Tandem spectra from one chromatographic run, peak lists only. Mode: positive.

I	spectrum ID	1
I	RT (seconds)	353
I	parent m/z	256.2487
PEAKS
88.043:147; 95.054:49; 102.062:71
116.078:95; 130.978:44; 148.989:46
256.249:999
//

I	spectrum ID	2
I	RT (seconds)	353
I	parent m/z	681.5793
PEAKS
115.058:999; 116.041:175; 133.070:87
159.054:104; 333.281:142; 351.292:593
352.279:370; 369.304:496; 370.306:113
681.579:502
//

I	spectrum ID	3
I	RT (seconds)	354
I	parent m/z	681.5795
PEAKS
115.058:999; 116.042:197; 333.282:136
351.292:559; 352.279:454; 353.279:128
369.305:598; 370.307:139; 678.485:141
681.580:582
//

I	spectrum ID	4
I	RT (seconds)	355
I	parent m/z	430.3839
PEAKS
130.974:31; 146.091:65; 297.264:26
311.283:999; 312.287:278; 427.240:35
428.244:51; 430.384:111
//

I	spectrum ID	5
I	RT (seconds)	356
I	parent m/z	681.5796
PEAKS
115.058:999; 116.042:138; 159.054:98
333.280:121; 351.291:522; 352.280:430
353.258:614; 354.262:114; 369.304:498
681.578:486
//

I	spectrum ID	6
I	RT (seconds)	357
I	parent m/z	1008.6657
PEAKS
227.158:220; 324.206:259; 437.296:184
441.265:438; 455.304:349; 568.394:301
667.460:187; 685.451:999; 686.454:336
1008.665:850
//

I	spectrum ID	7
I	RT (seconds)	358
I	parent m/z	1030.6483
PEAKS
707.425:5; 786.462:9; 1030.647:999
//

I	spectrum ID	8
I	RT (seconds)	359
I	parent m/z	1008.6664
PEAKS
227.158:171; 324.206:220; 437.295:200
441.267:451; 455.305:301; 568.394:312
667.457:203; 685.450:999; 686.455:373
1008.665:856
//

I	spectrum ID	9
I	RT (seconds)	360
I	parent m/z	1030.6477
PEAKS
584.326:5; 707.436:8; 786.456:8
828.444:5; 1030.648:999
//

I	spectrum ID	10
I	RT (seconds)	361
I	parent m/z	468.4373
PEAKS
102.062:89; 123.088:32; 171.041:28
311.282:545; 312.287:168; 328.310:128
368.344:999; 369.347:200; 466.534:40
468.437:393
//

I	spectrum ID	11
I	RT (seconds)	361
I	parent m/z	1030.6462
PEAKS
211.126:14; 1030.648:999
//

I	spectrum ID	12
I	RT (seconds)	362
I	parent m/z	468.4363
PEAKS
85.031:52; 102.060:211; 311.283:837
312.287:201; 328.308:206; 368.344:999
369.347:456; 370.352:67; 412.374:57
468.435:573
//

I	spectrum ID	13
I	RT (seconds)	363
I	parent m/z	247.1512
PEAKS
70.030:47; 98.027:113; 107.031:77
120.053:238; 124.059:999; 125.062:86
148.060:175; 154.049:281; 165.089:70
//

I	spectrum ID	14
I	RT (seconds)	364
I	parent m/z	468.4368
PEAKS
102.058:93; 123.090:54; 184.148:41
311.284:489; 312.283:92; 328.310:139
329.319:45; 368.343:999; 369.346:252
468.436:356
//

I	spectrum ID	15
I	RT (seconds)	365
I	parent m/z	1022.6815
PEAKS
227.158:306; 328.176:238; 338.222:277
441.265:508; 451.313:233; 469.324:319
582.411:358; 685.450:999; 686.455:400
1022.680:777
//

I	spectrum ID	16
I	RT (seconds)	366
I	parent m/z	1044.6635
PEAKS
1044.663:999
//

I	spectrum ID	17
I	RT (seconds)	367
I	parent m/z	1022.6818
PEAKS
227.158:300; 328.176:230; 338.223:296
441.265:513; 451.312:242; 469.323:303
582.410:359; 685.451:999; 686.455:372
1022.681:789
//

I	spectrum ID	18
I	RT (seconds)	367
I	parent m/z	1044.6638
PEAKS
800.485:6; 1044.663:999
//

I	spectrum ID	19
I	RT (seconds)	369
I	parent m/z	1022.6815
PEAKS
227.158:296; 328.177:234; 338.223:300
441.266:466; 451.313:235; 469.323:322
582.411:345; 685.451:999; 686.455:373
1022.682:863
//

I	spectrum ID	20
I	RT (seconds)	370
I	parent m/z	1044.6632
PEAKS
707.433:6; 1044.664:999
//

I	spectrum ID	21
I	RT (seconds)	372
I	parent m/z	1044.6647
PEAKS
707.436:7; 1044.664:999
//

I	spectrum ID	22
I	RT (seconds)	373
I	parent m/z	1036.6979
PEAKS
227.159:242; 328.177:198; 352.240:234
441.266:356; 465.328:206; 483.340:222
596.427:279; 685.451:999; 686.454:319
1036.698:878
//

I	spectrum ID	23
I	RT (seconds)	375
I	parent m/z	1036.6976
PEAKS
227.158:221; 328.176:189; 352.239:237
441.266:417; 465.328:190; 483.339:272
596.427:274; 685.451:999; 686.454:371
1036.697:976
//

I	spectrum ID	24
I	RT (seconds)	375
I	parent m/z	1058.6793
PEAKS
707.433:5; 1058.679:999
//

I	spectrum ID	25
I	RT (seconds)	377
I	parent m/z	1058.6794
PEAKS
1058.679:999
//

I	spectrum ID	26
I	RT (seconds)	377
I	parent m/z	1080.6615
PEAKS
1058.686:51; 1059.691:31; 1060.691:27
1062.656:55; 1063.645:35; 1064.659:15
1076.644:14; 1078.257:12; 1080.660:999
//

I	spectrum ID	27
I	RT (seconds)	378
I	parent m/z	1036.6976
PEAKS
227.159:266; 328.178:233; 352.239:275
441.266:471; 465.328:217; 483.339:304
596.427:299; 685.451:999; 686.455:346
1036.697:852
//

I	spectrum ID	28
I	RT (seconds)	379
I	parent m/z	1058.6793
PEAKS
707.435:6; 1058.679:999
//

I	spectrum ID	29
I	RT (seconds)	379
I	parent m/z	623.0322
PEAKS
331.943:123; 393.965:200; 413.971:151
415.966:145; 455.983:193; 475.989:216
477.985:375; 540.004:999; 558.016:324
623.031:873
//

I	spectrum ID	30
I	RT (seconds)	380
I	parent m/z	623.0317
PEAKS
331.944:120; 393.963:205; 413.970:129
415.965:129; 455.984:207; 475.989:207
477.985:337; 540.004:999; 558.015:313
623.032:883
//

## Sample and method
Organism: Staphylococcus sp.
Instrument: impact HD
Setting: human skin isolate
Medium: TSB
Material: culture extract of skin isolate
Extract: SPE HLB, 100% MeOH elution
Project: Human Skin Microbiome Isolates
Tags: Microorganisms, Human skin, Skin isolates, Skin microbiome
